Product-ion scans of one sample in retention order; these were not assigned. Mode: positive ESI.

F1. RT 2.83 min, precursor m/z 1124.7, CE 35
ProductMz,relative abundance
863.4,33
994.7,84
995.7,67
1037.6,39
1038.7,46
1065.7,1000
1066.6,936
1095.8,31
1105.7,236
1106.6,218

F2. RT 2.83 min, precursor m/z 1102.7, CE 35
ProductMz,relative abundance
485.3,214
486.3,165
647.3,252
648.3,154
665.3,1000
666.3,442
1043.4,151
1044.4,120
1083.6,241
1084.5,251

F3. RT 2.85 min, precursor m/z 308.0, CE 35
ProductMz,relative abundance
175.0,96
180.2,34
202.1,320
208.1,52
209.2,76
238.0,44
244.1,845
245.0,105
266.0,531
280.0,1000

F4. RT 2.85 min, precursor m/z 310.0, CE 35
ProductMz,relative abundance
202.1,85
204.0,195
209.2,66
244.0,262
245.1,76
246.1,550
247.2,81
268.0,461
281.2,60
282.0,1000

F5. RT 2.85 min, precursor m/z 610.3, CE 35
ProductMz,relative abundance
195.1,140
365.2,103
368.2,98
397.2,863
398.2,216
436.2,144
448.2,1000
449.2,233
577.3,209
578.4,63

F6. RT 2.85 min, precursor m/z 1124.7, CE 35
ProductMz,relative abundance
994.5,79
995.7,69
1037.7,24
1038.7,32
1065.6,944
1066.6,1000
1095.6,35
1096.7,37
1105.6,221
1106.7,243

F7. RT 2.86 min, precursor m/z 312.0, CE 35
ProductMz,relative abundance
204.0,205
206.1,103
211.2,68
246.1,629
247.1,170
248.1,334
269.2,71
270.0,530
283.2,178
284.0,1000

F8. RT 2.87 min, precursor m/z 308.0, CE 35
ProductMz,relative abundance
175.0,73
180.2,22
202.1,299
208.1,64
209.1,74
238.0,28
244.1,883
245.2,126
266.0,495
280.0,1000

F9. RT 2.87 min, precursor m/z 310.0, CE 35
ProductMz,relative abundance
177.1,66
202.1,75
204.0,165
208.1,46
209.0,54
244.1,307
246.1,600
247.1,101
268.0,536
282.0,1000

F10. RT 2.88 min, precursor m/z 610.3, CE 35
ProductMz,relative abundance
195.2,138
365.3,117
368.3,113
397.3,945
398.3,212
436.2,145
448.3,1000
449.3,206
577.3,206
578.3,84

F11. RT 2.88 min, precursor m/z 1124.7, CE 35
ProductMz,relative abundance
994.7,75
995.8,55
1037.7,32
1038.7,35
1065.7,1000
1066.6,880
1095.6,38
1096.7,36
1105.6,216
1106.6,230

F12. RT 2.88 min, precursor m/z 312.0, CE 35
ProductMz,relative abundance
204.0,166
206.0,76
211.2,63
246.1,544
247.2,167
248.1,260
269.1,59
270.1,478
283.1,149
284.0,1000

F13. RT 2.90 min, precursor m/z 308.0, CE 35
ProductMz,relative abundance
175.0,89
180.1,42
202.1,270
208.1,69
209.1,96
238.1,28
244.1,893
245.1,105
265.9,567
280.0,1000

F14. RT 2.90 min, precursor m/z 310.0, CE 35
ProductMz,relative abundance
177.1,60
202.0,102
204.0,173
209.1,73
244.1,275
245.2,83
246.1,555
247.1,83
268.0,515
282.0,1000

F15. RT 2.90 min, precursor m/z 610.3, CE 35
ProductMz,relative abundance
195.2,124
365.3,104
368.1,92
397.3,955
398.3,242
436.2,136
448.2,1000
449.2,251
577.2,186
578.3,83

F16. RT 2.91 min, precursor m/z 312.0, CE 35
ProductMz,relative abundance
177.1,64
204.0,191
206.1,89
211.1,67
246.0,618
247.1,163
248.1,281
270.0,550
283.2,191
284.0,1000

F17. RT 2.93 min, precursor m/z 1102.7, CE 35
ProductMz,relative abundance
485.3,222
486.2,152
607.2,114
647.2,300
648.2,166
665.3,1000
666.3,500
1044.4,154
1083.5,201
1084.7,340

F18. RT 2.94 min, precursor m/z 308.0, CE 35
ProductMz,relative abundance
175.0,84
180.1,39
202.0,295
208.1,79
209.1,99
238.1,33
244.0,841
245.1,113
265.9,507
280.0,1000

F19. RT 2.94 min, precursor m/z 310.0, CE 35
ProductMz,relative abundance
177.1,52
202.0,89
204.0,150
209.1,56
244.0,256
245.2,47
246.1,555
247.1,75
268.1,472
282.0,1000

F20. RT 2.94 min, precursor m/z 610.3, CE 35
ProductMz,relative abundance
195.2,155
365.2,101
368.2,84
397.2,828
398.2,325
436.1,151
448.2,1000
449.2,333
577.3,209
578.3,119

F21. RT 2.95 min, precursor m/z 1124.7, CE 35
ProductMz,relative abundance
994.7,79
995.7,51
1037.7,29
1038.6,28
1065.7,1000
1066.7,884
1095.6,36
1096.6,32
1105.7,248
1106.6,235

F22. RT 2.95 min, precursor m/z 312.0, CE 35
ProductMz,relative abundance
177.0,49
204.0,159
205.9,65
210.0,58
211.2,80
246.1,559
247.0,112
248.1,301
269.9,545
283.9,1000

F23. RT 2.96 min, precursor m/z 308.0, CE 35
ProductMz,relative abundance
175.1,77
180.1,40
202.0,277
208.1,62
209.1,80
237.9,20
244.0,951
245.1,119
265.9,563
280.0,1000

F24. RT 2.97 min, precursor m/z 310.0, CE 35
ProductMz,relative abundance
177.1,60
201.9,98
204.0,179
209.1,50
244.0,259
245.2,69
246.0,440
247.2,85
267.9,532
282.0,1000

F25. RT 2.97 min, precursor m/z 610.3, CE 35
ProductMz,relative abundance
195.1,141
236.3,75
365.2,119
368.2,94
397.2,897
398.3,217
436.2,153
448.2,1000
449.3,223
577.3,206

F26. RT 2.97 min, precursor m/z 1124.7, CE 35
ProductMz,relative abundance
994.6,76
995.6,59
1037.7,36
1038.7,37
1065.6,1000
1066.6,962
1095.6,30
1096.7,33
1105.6,249
1106.6,245

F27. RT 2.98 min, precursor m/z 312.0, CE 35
ProductMz,relative abundance
177.1,42
204.1,175
206.0,88
211.1,74
246.1,557
247.1,129
248.0,289
249.0,44
270.0,560
284.0,1000

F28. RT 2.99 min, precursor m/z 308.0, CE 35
ProductMz,relative abundance
175.0,77
180.2,28
202.1,272
208.2,71
209.2,76
238.1,25
244.0,861
245.1,114
266.0,502
280.0,1000

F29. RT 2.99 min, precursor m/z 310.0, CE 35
ProductMz,relative abundance
177.1,53
202.1,93
204.1,184
209.0,55
244.0,258
245.2,87
246.1,545
247.1,66
267.9,487
281.9,1000

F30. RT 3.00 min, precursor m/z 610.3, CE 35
ProductMz,relative abundance
195.1,149
365.2,104
368.1,114
397.2,931
398.2,255
436.1,150
448.2,1000
449.2,278
577.2,224
578.3,89

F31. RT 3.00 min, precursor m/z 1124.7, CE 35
ProductMz,relative abundance
864.5,20
994.5,52
995.7,66
1037.6,20
1038.7,42
1065.6,639
1066.6,1000
1096.6,38
1105.7,153
1106.6,239

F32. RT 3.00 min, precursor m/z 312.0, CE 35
ProductMz,relative abundance
177.0,63
204.0,174
206.1,83
210.1,68
246.1,572
247.1,112
248.0,265
249.1,45
269.9,480
283.9,1000

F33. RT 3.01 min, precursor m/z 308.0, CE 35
ProductMz,relative abundance
175.0,84
180.3,31
202.0,259
208.0,78
209.2,80
238.0,36
244.0,821
245.1,114
265.9,518
280.0,1000

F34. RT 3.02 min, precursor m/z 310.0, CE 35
ProductMz,relative abundance
177.0,59
202.1,112
204.1,211
209.1,82
244.1,307
245.2,81
246.1,605
247.1,106
267.9,560
282.0,1000

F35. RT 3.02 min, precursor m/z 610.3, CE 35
ProductMz,relative abundance
195.1,158
365.2,105
368.2,103
397.2,914
398.2,234
436.2,151
448.2,1000
449.2,237
577.3,202
578.2,86

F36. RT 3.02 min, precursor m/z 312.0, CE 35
ProductMz,relative abundance
204.0,176
206.1,94
211.2,66
246.1,566
247.2,171
248.1,281
249.2,54
270.0,567
283.0,133
284.0,1000

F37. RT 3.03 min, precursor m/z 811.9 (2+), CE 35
ProductMz,relative abundance
666.2,116
680.2,402
680.9,244
722.9,129
736.8,1000
737.5,499
788.6,233
793.8,106
1066.5,98
1165.6,174

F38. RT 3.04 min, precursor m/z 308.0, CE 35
ProductMz,relative abundance
175.1,70
202.0,294
208.1,59
209.0,77
223.1,32
238.1,31
244.1,833
245.1,108
266.0,451
280.1,1000

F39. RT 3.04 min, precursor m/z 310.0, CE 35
ProductMz,relative abundance
202.0,94
204.1,172
209.2,72
244.1,296
245.2,96
246.1,622
247.1,82
267.9,529
281.4,76
282.1,1000

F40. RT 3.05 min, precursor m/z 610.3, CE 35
ProductMz,relative abundance
195.2,154
365.3,110
368.3,96
397.3,928
398.3,220
436.1,135
448.3,1000
449.2,238
577.3,231
578.3,82

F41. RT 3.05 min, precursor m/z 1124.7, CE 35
ProductMz,relative abundance
994.6,80
995.6,76
1037.6,34
1038.7,41
1065.7,1000
1066.6,997
1095.7,27
1096.7,38
1105.7,236
1106.7,269

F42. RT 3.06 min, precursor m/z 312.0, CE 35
ProductMz,relative abundance
177.1,63
204.0,213
206.0,102
211.1,57
246.0,610
247.1,161
248.1,352
270.0,528
283.2,169
284.0,1000

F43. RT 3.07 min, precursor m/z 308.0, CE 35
ProductMz,relative abundance
175.1,79
180.1,36
202.0,318
208.1,69
209.2,95
238.1,32
244.1,932
245.2,125
266.1,537
280.0,1000

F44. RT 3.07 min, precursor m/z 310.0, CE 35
ProductMz,relative abundance
177.1,44
202.0,77
204.1,146
208.1,47
209.2,56
244.1,245
246.0,528
247.1,89
268.0,471
282.0,1000

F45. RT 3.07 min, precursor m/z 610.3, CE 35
ProductMz,relative abundance
195.1,153
365.2,114
368.2,91
397.3,912
398.4,229
436.1,152
448.2,1000
449.2,255
577.3,189
578.4,86

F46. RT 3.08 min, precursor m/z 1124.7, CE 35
ProductMz,relative abundance
994.6,78
995.7,61
1037.7,33
1038.7,28
1065.7,1000
1066.6,832
1095.7,34
1096.7,28
1105.7,221
1106.7,201

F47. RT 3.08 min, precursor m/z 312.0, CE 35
ProductMz,relative abundance
177.0,64
204.0,191
206.0,112
246.0,527
247.1,129
248.1,312
269.2,74
270.1,450
283.0,117
284.0,1000

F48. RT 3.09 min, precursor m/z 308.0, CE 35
ProductMz,relative abundance
175.1,84
202.1,259
208.1,74
209.0,81
216.0,31
223.0,27
244.1,804
245.2,109
266.0,533
280.0,1000

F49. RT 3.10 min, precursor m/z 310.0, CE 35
ProductMz,relative abundance
177.1,58
202.1,82
204.0,193
208.1,62
209.1,71
244.0,291
246.1,557
247.2,84
268.0,534
282.0,1000

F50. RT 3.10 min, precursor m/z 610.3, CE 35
ProductMz,relative abundance
195.1,154
365.2,86
368.2,112
397.3,961
398.3,236
436.1,156
448.2,1000
449.3,271
577.3,205
578.3,91

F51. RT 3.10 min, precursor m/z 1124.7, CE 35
ProductMz,relative abundance
994.5,48
995.6,67
1037.7,22
1038.7,42
1062.8,21
1065.6,563
1066.6,1000
1096.6,43
1105.7,127
1106.6,243

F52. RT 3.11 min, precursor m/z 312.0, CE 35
ProductMz,relative abundance
203.9,222
206.0,81
211.1,51
246.0,579
247.1,162
248.0,318
249.0,53
269.9,526
283.1,143
284.0,1000

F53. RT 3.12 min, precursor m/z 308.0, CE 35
ProductMz,relative abundance
175.1,85
202.0,284
208.1,99
209.1,76
223.1,25
238.0,32
244.1,855
245.1,135
265.9,532
280.0,1000

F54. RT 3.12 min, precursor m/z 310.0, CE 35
ProductMz,relative abundance
177.1,57
202.0,86
203.9,198
209.2,64
244.0,278
245.0,50
246.0,624
247.2,80
268.0,510
282.0,1000

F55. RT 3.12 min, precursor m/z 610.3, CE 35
ProductMz,relative abundance
195.0,175
365.3,109
368.2,123
397.3,898
398.3,430
436.2,160
448.2,1000
449.2,474
577.3,179
578.4,149

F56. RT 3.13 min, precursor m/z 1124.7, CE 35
ProductMz,relative abundance
994.5,68
995.5,61
1037.6,30
1038.6,35
1065.7,1000
1066.6,968
1095.7,39
1096.8,44
1105.6,233
1106.7,278

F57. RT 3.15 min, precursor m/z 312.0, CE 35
ProductMz,relative abundance
177.1,69
204.0,208
206.1,108
211.1,62
246.0,653
247.1,160
248.0,316
270.0,508
283.2,149
284.0,1000

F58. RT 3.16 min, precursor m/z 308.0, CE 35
ProductMz,relative abundance
175.0,105
180.1,40
202.0,270
208.1,95
209.1,83
238.0,18
244.1,807
245.1,90
265.9,513
280.1,1000

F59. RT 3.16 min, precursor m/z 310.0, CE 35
ProductMz,relative abundance
177.1,66
202.1,108
204.0,184
209.1,66
244.0,301
245.2,89
246.1,593
247.1,81
267.9,541
282.0,1000

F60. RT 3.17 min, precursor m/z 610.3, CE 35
ProductMz,relative abundance
195.1,133
365.2,118
368.1,113
397.2,941
398.2,321
436.2,125
448.2,1000
449.2,299
577.3,177
578.2,104

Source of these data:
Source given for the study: Brassica oleracea var. capitata
Acquired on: LTQ-FT (Thermo Fisher Scientific)
Sample: tissue: leaf; cultivar: YR Seisyun; treatment: 0t compost; organism: Brassica oleracea var. capitata
Title: Effect of compost for cabbage metabolites
